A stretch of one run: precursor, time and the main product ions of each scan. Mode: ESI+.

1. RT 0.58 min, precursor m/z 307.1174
(307.1166, 59);
(289.1429, 4);
(289.1066, 4);
(261.1117, 4);
(247.0955, 4);
(219.0998, 4);
(170.9615, 4);
(164.9198, 100);
(158.9634, 3);
(90.9761, 67)

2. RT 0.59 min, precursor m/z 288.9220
(271.1327, 21);
(271.0971, 12);
(243.1376, 25);
(243.1009, 19);
(229.1221, 23);
(229.0847, 19);
(228.9747, 16);
(220.9342, 13);
(215.1066, 15);
(201.1266, 13);
(166.9151, 51);
(164.9198, 67);
(90.9761, 100);
(80.9475, 16)

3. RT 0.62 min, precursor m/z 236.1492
(236.1467, 100);
(224.0624, 6);
(220.0506, 3);
(218.1168, 2);
(216.0562, 4);
(192.0571, 5)

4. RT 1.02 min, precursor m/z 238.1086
(238.1061, 100);
(220.1307, 2);
(220.0952, 4);
(220.0593, 2);
(206.0801, 1);
(192.0999, 1);
(192.0635, 1);
(178.0855, 34);
(160.0680, 1);
(135.0107, 2)

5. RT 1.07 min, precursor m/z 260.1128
(260.1092, 100);
(242.1008, 5);
(224.0910, 7);
(214.1067, 25);
(212.0909, 5);
(210.0756, 3);
(201.0685, 4);
(200.0914, 6);
(186.0757, 5);
(182.0805, 7);
(180.0643, 3);
(160.0963, 5);
(154.0860, 3);
(152.0701, 7)

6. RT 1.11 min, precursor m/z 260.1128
(260.1101, 100);
(242.1011, 5);
(224.0911, 6);
(214.1068, 26);
(212.0912, 5);
(210.0756, 3);
(201.0693, 2);
(200.0912, 5);
(186.0753, 4);
(182.0805, 7);
(180.0648, 3);
(160.0964, 6);
(154.0857, 3);
(152.0700, 8)

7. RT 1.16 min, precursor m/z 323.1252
(323.1230, 100);
(306.0949, 2);
(305.1477, 6);
(305.1117, 17);
(305.0767, 3);
(295.0955, 1);
(291.0965, 2);
(287.1012, 3);
(279.1332, 2);
(278.1013, 2);
(277.1170, 6);
(263.1046, 2);
(261.1239, 3);
(259.1068, 1)

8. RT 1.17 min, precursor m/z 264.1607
(264.1583, 100);
(246.1119, 4);
(190.0704, 11);
(144.0649, 52);
(103.0386, 2)

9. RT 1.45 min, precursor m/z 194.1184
(194.1167, 100);
(176.1064, 1);
(176.0697, 2);
(176.0340, 1);
(170.9718, 1);
(166.0852, 1);
(166.0493, 1);
(162.0544, 1);
(152.0703, 1);
(148.0749, 1)

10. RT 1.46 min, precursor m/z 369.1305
(369.1275, 100);
(352.1015, 9);
(351.1568, 16);
(351.1178, 71);
(334.0911, 8);
(333.1073, 20);
(327.0767, 8);
(324.1056, 10);
(323.1224, 24);
(323.0862, 7);
(309.1078, 9);
(306.0956, 10);
(305.1115, 16);
(277.1173, 7)

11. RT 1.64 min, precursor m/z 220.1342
(220.1322, 100);
(202.1210, 1);
(202.1066, 1);
(202.0842, 1);
(192.1001, 1);
(192.0639, 1);
(174.0910, 1);
(90.0545, 1);
(55.0324, 1)

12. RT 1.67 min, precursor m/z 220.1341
(220.1322, 100);
(202.1200, 1);
(202.1071, 1);
(202.0846, 1);
(192.0995, 1);
(192.0640, 1);
(174.0906, 1);
(160.0757, 1);
(90.0545, 1);
(55.0326, 1)

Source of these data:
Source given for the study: environmental samples
Mass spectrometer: LTQ Orbitrap Elite
Preparation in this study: Seawater dissolved organic matter extracted by PPL solid-phase extraction; DDA LC-MS/MS in positive mode on an LTQ Orbitrap Elite.
Sample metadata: material: seawater dissolved organic matter; extract: PPL solid-phase extraction; setting: coastal pier, diel sampling; method: positive mode DDA LC-MS/MS, LTQ Orbitrap Elite
Data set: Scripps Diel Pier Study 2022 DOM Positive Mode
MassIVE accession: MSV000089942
